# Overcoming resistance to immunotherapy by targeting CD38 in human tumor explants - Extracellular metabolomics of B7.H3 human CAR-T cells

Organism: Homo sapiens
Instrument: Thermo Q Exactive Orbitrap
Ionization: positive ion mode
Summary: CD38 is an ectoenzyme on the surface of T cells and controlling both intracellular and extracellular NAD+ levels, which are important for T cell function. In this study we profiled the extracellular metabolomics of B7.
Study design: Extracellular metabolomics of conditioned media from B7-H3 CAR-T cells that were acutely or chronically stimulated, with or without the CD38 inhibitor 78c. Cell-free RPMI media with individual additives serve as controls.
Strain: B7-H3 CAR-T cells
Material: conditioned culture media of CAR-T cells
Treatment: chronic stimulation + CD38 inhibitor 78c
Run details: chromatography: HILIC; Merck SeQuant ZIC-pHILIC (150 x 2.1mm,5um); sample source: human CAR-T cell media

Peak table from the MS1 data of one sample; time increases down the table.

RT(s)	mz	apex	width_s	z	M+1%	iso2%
632	481.055	3.6e5	8	-	-	-
632	304.027	3.4e5	10	-	-	-
632	171.149	3.1e5	142	-	-	-
632	245.022	3.1e5	10	-	-	-
632	215.114	2.7e5	12	-	-	-
634	151.984	1.3e6	8	-	-	-
634	291.640	1.1e6	82	-	-	-
634	120.011	7.9e5	10	-	-	-
634	271.027	4.6e5	8	-	-	-
634	74.024	4.5e5	7	-	-	-
634	195.026	4.3e5	10	-	-	-
634	285.021	4.3e5	9	-	-	-
634	261.156	2.4e5	8	-	-	-
634	224.004	2.4e5	8	-	-	-
635	309.129	8.4e5	13	-	-	-
635	338.176	5.7e5	9	-	-	-
635	122.027	5.4e5	13	-	-	-
635	127.050	3.9e5	19	-	-	-
635	251.041	3.7e5	9	-	-	-
635	153.999	2.8e5	9	-	-	-
635	177.999	2.7e5	9	-	-	-
635	248.042	2.5e5	8	-	-	-
635	240.142	2.3e5	175	-	-	-
636	318.202	6.0e5	8	-	-	-
636	109.101	4.9e5	99	-	-	-
636	276.155	3.0e5	13	-	-	-
636	186.160	2.5e5	23	-	-	-
637	189.123	2.1e5	35	-	-	-
637	206.066	2.1e5	16	-	-	-
638	260.076	1.4e6	13	1	13	-
638	293.098	6.5e5	10	-	-	-
638	331.125	2.7e5	12	-	-	-
639	262.103	1.1e6	12	1	8	-
639	207.061	9.8e5	16	1	7	-
639	192.050	3.5e5	21	-	-	-
639	164.056	2.1e5	8	-	-	-
641	656.885	2.7e5	7	-	-	-
642	314.108	1.7e6	13	1	12	-
642	201.051	2.2e5	9	-	-	-
642	338.342	2.1e5	36	-	-	-
643	438.843	2.0e6	13	1	4	-
643	433.887	6.8e5	12	-	-	-
643	256.928	4.7e5	12	-	-	-
643	414.884	4.1e5	15	-	-	-
643	476.828	2.8e5	13	-	-	-
643	279.159	2.8e5	133	-	-	-
643	654.771	2.6e5	14	-	-	-
643	578.775	2.6e5	14	-	-	-
643	658.742	2.1e5	11	-	-	-
643	573.821	2.1e5	12	-	-	-
644	336.894	1.3e6	13	-	-	-
644	203.007	4.4e5	21	-	-	-
644	98.984	3.1e5	9	-	-	-
644	556.794	2.6e5	12	-	-	-
644	620.800	2.2e5	9	-	-	-
644	454.817	2.0e5	13	-	-	-
645	176.962	5.6e5	19	-	-	-
645	400.901	5.5e5	12	-	-	-
645	357.934	2.6e5	15	-	-	-
646	218.125	2.1e6	14	1	9	-
646	143.045	1.2e6	13	-	-	-
646	540.835	4.9e5	14	-	-	-
646	460.825	4.8e5	16	-	-	-
646	174.040	2.7e5	12	-	-	-
646	146.045	2.7e5	14	-	-	-
646	277.180	2.1e5	15	-	-	-
648	145.061	6.3e5	11	-	-	-
648	912.802	2.3e5	18	-	-	-
649	313.052	7.7e5	15	1	8	-
649	358.876	4.7e5	19	-	-	-
649	335.074	2.8e5	12	-	-	-
649	142.037	2.4e5	19	-	-	-
650	280.066	4.6e5	13	-	-	-
650	244.045	4.4e5	15	-	-	-
653	339.103	7.8e5	16	1	11	-
653	142.948	7.8e5	37	-	-	-
653	365.083	5.3e5	12	-	-	-
653	380.858	4.4e5	17	-	-	-
653	223.075	3.8e5	12	-	-	-
655	347.072	8.5e5	13	-	-	-
655	214.099	2.0e5	26	-	-	-
656	203.053	6.8e5	9	-	-	-
656	279.082	3.9e5	9	-	-	-
658	318.093	5.3e5	9	-	-	-
658	353.119	4.2e5	12	-	-	-
658	245.077	2.3e5	10	-	-	-
659	230.114	4.0e5	20	-	-	-
659	263.124	3.6e5	19	-	-	-
659	262.907	3.1e5	20	-	-	-
660	471.219	8.2e5	16	1	26	-
660	154.098	6.4e5	31	-	-	-
660	340.087	6.4e5	27	-	-	-
660	295.150	2.4e5	15	-	-	-
660	288.083	2.1e5	12	-	-	-
660	525.222	2.0e5	9	-	-	-
662	521.112	4.8e5	14	-	-	-
662	261.072	3.3e5	15	-	-	-
662	157.080	2.8e5	51	-	-	-
662	156.102	2.1e5	112	-	-	-
662	257.124	2.1e5	17	-	-	-
663	338.192	2.0e5	10	-	-	-
664	203.114	3.8e5	13	-	-	-
664	912.733	2.7e5	10	-	-	-
664	465.117	2.1e5	7	-	-	-
665	440.149	1.6e6	12	-	-	-
665	519.123	1.4e6	13	1	25	-
665	363.168	8.7e5	13	1	20	-
665	247.104	8.0e5	12	-	-	-
665	548.261	7.4e5	13	1	24	-
665	415.149	6.1e5	12	1	19	-
665	341.164	5.6e5	9	2	31	-
665	260.113	3.5e5	12	-	-	-
665	217.130	3.5e5	22	-	-	-
665	257.161	3.4e5	14	-	-	-
665	198.113	3.3e5	102	-	-	-
665	84.292	3.2e5	14	-	-	-
665	597.101	3.0e5	12	-	-	-
665	362.172	3.0e5	12	-	-	-
665	290.269	2.8e5	93	-	-	-
665	301.150	2.8e5	15	-	-	-
665	300.891	2.3e5	34	-	-	-
665	187.119	2.3e5	16	-	-	-
665	245.125	2.1e5	10	-	-	-
666	359.153	1.5e6	13	1	16	-
666	228.196	8.7e5	153	-	-	-
666	457.131	8.5e5	13	-	-	-
666	130.098	8.4e5	21	-	-	-
666	353.167	7.4e5	13	-	-	-
666	518.127	4.6e5	10	-	-	-
666	158.093	3.0e5	15	-	-	-
666	333.140	2.9e5	14	-	-	-
666	275.171	2.6e5	13	-	-	-
666	280.935	2.1e5	43	-	-	-
667	291.166	4.5e5	12	-	-	-
667	174.087	3.6e5	15	-	-	-
667	317.145	3.4e5	17	-	-	-
667	278.123	2.5e5	15	-	-	-
667	70.065	2.5e5	16	-	-	-
669	351.150	4.8e5	16	-	-	-
669	337.211	3.8e5	12	-	-	-
669	337.126	2.8e5	8	-	-	-
670	206.114	2.1e5	26	-	-	-
671	314.108	4.4e5	10	-	-	-
671	274.056	4.1e5	7	-	-	-
671	284.197	3.6e5	34	-	-	-
671	291.155	3.4e5	14	-	-	-
671	436.933	3.1e5	20	-	-	-
671	553.180	2.7e5	9	-	-	-
671	305.146	2.2e5	13	-	-	-
672	210.061	8.3e5	10	-	-	-
672	323.156	6.8e5	13	-	-	-
672	414.951	3.2e5	14	-	-	-
672	164.128	2.0e5	26	-	-	-
673	112.087	1.7e6	28	-	-	-
673	130.086	5.0e5	19	-	-	-
673	331.147	2.4e5	12	-	-	-
674	252.993	9.3e5	20	-	-	-
675	315.152	1.4e6	15	1	10	-
675	181.008	5.5e5	34	-	-	-
677	291.130	2.0e6	9	1	10	-
677	362.069	3.2e5	14	-	-	-
677	274.975	2.0e5	22	-	-	-
678	300.108	3.3e5	12	-	-	-
678	172.108	2.1e5	15	-	-	-
679	138.055	4.2e5	18	-	-	-
679	272.113	2.0e5	57	-	-	-
681	158.129	2.4e5	19	-	-	-
682	204.148	5.1e5	16	-	-	-
682	299.037	3.0e5	9	-	-	-
685	283.019	4.4e5	9	-	-	-
685	127.039	2.9e5	12	-	-	-
685	258.061	2.6e5	11	-	-	-
685	225.016	2.2e5	9	-	-	-
686	184.108	7.6e5	39	1	11	-
686	434.106	2.8e5	12	-	-	-
687	452.081	2.8e5	12	-	-	-
688	221.150	3.3e5	13	-	-	-
688	247.056	2.3e5	11	-	-	-
690	341.047	2.0e5	11	-	-	-
691	234.077	6.3e5	59	-	-	-
693	147.113	3.5e5	17	-	-	-
693	381.065	2.3e5	12	-	-	-
693	392.056	2.3e5	11	-	-	-
693	309.130	2.0e5	8	-	-	-
694	295.094	7.5e5	13	1	17	-
694	464.129	5.9e5	13	1	19	-
699	276.155	4.8e5	10	1	13	-
699	145.061	3.4e5	17	-	-	-
701	164.930	2.4e5	40	-	-	-
703	192.051	2.9e5	10	-	-	-
704	128.954	4.0e5	32	-	-	-
704	261.121	2.9e5	38	-	-	-
704	293.102	2.5e5	13	-	-	-
705	173.104	4.8e5	13	-	-	-
705	291.155	3.0e5	26	-	-	-
705	273.145	2.1e5	26	-	-	-
709	201.984	6.4e5	13	-	-	-
710	364.099	6.3e5	14	1	15	-
710	331.148	2.5e5	29	-	-	-
713	369.054	2.6e5	12	-	-	-
715	347.072	7.3e5	12	1	12	-
716	619.167	9.0e5	13	1	20	9
716	307.077	3.7e5	12	1	11	-
719	123.040	1.3e6	71	1	5	13
719	164.067	7.8e5	57	1	5	14
719	141.051	2.7e5	50	1	12	15
721	195.025	4.2e5	10	-	-	-
721	156.949	3.3e5	12	-	-	-
721	134.967	3.0e5	11	-	-	-
724	249.072	2.3e5	12	-	-	-
729	657.235	6.5e5	43	-	-	-
730	274.092	8.3e5	38	1	14	-
730	292.103	5.1e5	40	-	-	-
730	201.040	2.7e5	13	-	-	-
731	137.983	4.1e5	12	-	-	-
731	133.028	2.2e5	8	-	-	-
736	142.939	1.1e6	19	-	-	-
736	297.057	3.4e5	14	1	19	13
736	256.030	2.6e5	14	1	14	-
737	262.888	9.3e5	18	-	-	-
737	183.965	4.5e5	19	-	-	-
737	278.862	2.8e5	18	-	-	-
739	215.016	6.9e5	10	1	7	-
739	382.837	2.3e5	10	-	-	-
741	164.921	5.6e5	24	-	-	-
745	117.074	1.2e6	5	-	-	-
748	315.152	6.6e5	14	1	11	-
748	191.139	5.3e5	13	1	9	-
749	155.079	3.3e5	15	-	-	-
749	163.108	2.6e5	19	-	-	-
749	177.087	2.2e5	14	-	-	-
750	134.101	2.0e6	18	1	3	-
750	70.065	1.5e6	18	1	6	-
752	177.061	9.4e5	14	1	8	-
752	127.087	3.5e5	51	-	-	-
752	134.094	2.7e5	17	-	-	-
754	145.097	5.3e5	44	1	8	-
754	217.054	2.0e5	17	-	-	-
755	116.075	2.9e5	17	-	-	-
759	133.105	2.7e5	13	-	-	-
760	189.135	8.5e5	21	-	-	-
765	289.151	2.8e5	32	1	16	-
768	144.102	3.4e5	19	-	-	-
769	322.910	2.9e5	49	-	-	-
769	144.928	2.0e5	64	-	-	-
771	130.086	1.4e6	17	1	6	-
773	142.948	2.9e5	66	-	-	-
779	251.124	2.8e5	23	-	-	-
780	203.150	3.6e5	19	-	-	-
783	261.121	3.7e5	58	-	-	-
784	234.077	8.3e5	91	-	-	-
785	319.161	7.5e5	26	1	14	-
786	128.954	7.8e5	66	-	-	-
791	130.159	1.3e6	75	-	-	-
792	156.077	2.1e6	53	-	-	-
795	247.140	9.6e5	27	-	-	-
796	104.071	1.9e6	89	-	-	-
796	240.146	4.4e5	46	-	-	-
799	203.103	2.8e5	32	-	-	-
801	145.061	8.6e5	21	-	-	-
801	325.160	4.3e5	17	1	15	-
801	487.214	3.0e5	17	1	28	-
804	146.981	2.3e5	88	-	-	-
805	337.172	1.3e6	87	1	15	-
805	189.135	4.4e5	17	-	-	-
807	130.080	2.8e5	20	-	-	-
808	156.077	2.2e6	32	-	-	-
808	130.097	1.4e6	19	-	-	-
808	246.181	1.4e6	15	1	12	-
809	231.069	3.6e5	26	-	-	-
810	130.090	5.0e5	16	-	-	-
810	147.065	3.3e5	19	-	-	-
810	966.070	2.3e5	6	-	-	-
810	845.373	2.0e5	19	-	-	-
811	191.103	6.0e5	18	-	-	-
811	147.106	5.7e5	15	-	-	-
811	130.091	5.5e5	18	-	-	-
811	912.664	3.1e5	8	-	-	-
811	845.437	2.9e5	7	-	-	-
811	845.500	2.9e5	16	-	-	-
811	901.933	2.7e5	8	-	-	-
811	210.109	2.6e5	16	-	-	-
811	130.079	2.4e5	9	-	-	-
812	262.140	2.2e6	22	1	10	-
812	214.091	7.4e5	40	-	-	-
812	207.051	3.2e5	19	-	-	-
812	315.188	2.7e5	13	-	-	-
812	363.047	2.3e5	23	-	-	-
812	901.868	2.2e5	9	-	-	-
812	369.056	2.2e5	21	-	-	-
812	714.559	2.1e5	8	-	-	-
812	251.135	2.1e5	20	-	-	-
812	527.252	2.0e5	11	-	-	-
814	169.095	1.6e6	15	1	7	-
814	359.164	6.9e5	15	1	17	-
814	112.076	5.2e5	15	-	-	-
814	194.085	5.1e5	53	-	-	-
814	154.124	4.1e5	18	-	-	-
814	101.107	2.5e5	18	-	-	-
814	901.799	2.3e5	12	-	-	-
815	901.531	3.4e5	14	-	-	-
815	293.218	2.4e5	12	-	-	-
816	213.099	1.2e6	34	1	10	-
816	855.686	4.1e5	7	-	-	-
816	147.161	3.8e5	9	-	-	-
816	147.066	3.3e5	14	-	-	-
816	845.875	2.1e5	13	-	-	-
817	148.110	1.1e6	19	-	-	-
817	147.118	8.9e5	15	-	-	-
817	130.092	4.6e5	8	-	-	-
817	131.084	3.2e5	18	-	-	-
817	901.596	2.2e5	9	-	-	-
817	855.812	2.0e5	23	-	-	-
817	102.091	2.0e5	19	-	-	-
818	147.108	7.5e5	7	-	-	-
818	165.088	2.4e5	70	-	-	-
818	912.732	2.1e5	13	-	-	-
822	110.071	2.7e5	77	-	-	-
824	83.060	1.8e6	15	-	-	-
824	233.125	2.0e5	12	-	-	-
825	144.982	4.8e5	91	-	-	-
829	322.910	2.4e5	13	-	-	-
830	70.065	6.0e5	7	-	-	-
831	157.108	3.8e5	8	-	-	-
831	175.139	2.2e5	5	-	-	-
834	392.288	3.2e5	495	-	-	-
835	259.075	2.2e5	5	-	-	-
836	74.023	2.2e5	8	-	-	-
838	391.053	2.1e5	29	-	-	-
840	175.106	1.6e6	17	-	-	-
840	393.194	1.4e6	25	1	14	-
840	175.143	1.2e6	6	-	-	-
840	175.104	1.1e6	16	-	-	-
840	175.136	1.1e6	16	-	-	-
840	73.063	3.2e5	8	-	-	-
842	387.186	6.1e5	18	-	-	-
843	100.087	1.3e6	13	-	-	-
843	546.328	4.6e5	14	-	-	-
843	409.168	3.1e5	21	-	-	-
843	368.196	2.9e5	22	-	-	-
844	350.235	2.2e6	16	1	15	-
844	213.075	9.4e5	25	-	-	-
844	179.091	7.9e5	25	-	-	-
844	741.416	5.5e5	9	-	-	-
844	893.545	4.2e5	10	-	-	-
844	184.124	4.0e5	23	-	-	-
844	238.115	3.9e5	29	-	-	-
845	157.109	1.8e6	23	1	10	-
845	719.436	1.3e6	14	1	38	-
845	117.074	5.2e5	12	-	-	-
845	842.642	3.6e5	8	-	-	-
845	180.086	2.1e5	17	-	-	-
845	371.201	2.1e5	22	-	-	-
846	697.454	1.2e6	13	1	31	-
846	589.288	2.8e5	20	-	-	-
846	735.408	2.8e5	7	-	-	-
847	129.114	4.2e5	14	-	-	-
847	173.104	4.2e5	23	-	-	-
847	871.563	4.2e5	10	-	-	-
847	393.182	2.6e5	22	-	-	-
849	545.326	1.8e6	15	-	-	-
849	114.103	1.2e6	24	-	-	-
849	567.307	8.7e5	21	-	-	-
849	359.239	4.7e5	14	-	-	-
849	561.298	2.8e5	14	-	-	-
850	131.129	6.3e5	32	-	-	-
850	524.346	5.5e5	15	-	-	-
850	198.105	5.2e5	28	-	-	-
850	74.024	3.9e5	16	-	-	-
850	174.088	3.7e5	28	-	-	-
850	381.221	2.2e5	9	-	-	-
851	175.180	2.3e6	16	-	-	-
851	175.143	1.2e6	10	-	-	-
851	180.074	3.3e5	22	-	-	-
851	146.165	2.9e5	21	-	-	-
851	110.060	2.5e5	149	-	-	-
852	202.180	5.7e5	315	-	-	-
852	292.198	5.4e5	18	-	-	-
852	146.093	5.2e5	24	-	-	-
852	73.063	3.9e5	16	-	-	-
852	72.081	2.3e5	24	-	-	-
852	201.116	2.3e5	14	-	-	-
853	83.060	2.2e6	37	-	-	-
853	112.087	1.9e6	29	1	6	-
853	145.108	1.3e6	22	-	-	-
853	128.101	3.0e5	17	-	-	-
853	126.066	2.6e5	30	-	-	-
854	175.088	2.6e5	10	-	-	-
854	280.101	2.2e5	12	-	-	-
856	219.083	2.2e6	32	-	-	-
856	235.057	4.4e5	29	-	-	-
856	113.071	2.7e5	50	-	-	-
856	136.076	2.2e5	12	-	-	-
857	175.182	1.4e6	9	-	-	-
857	415.177	5.2e5	14	-	-	-
857	114.055	3.6e5	45	-	-	-
858	175.146	7.2e5	22	-	-	-
858	259.075	2.9e5	14	-	-	-
859	241.065	2.2e5	13	-	-	-
859	127.087	2.1e5	197	-	-	-
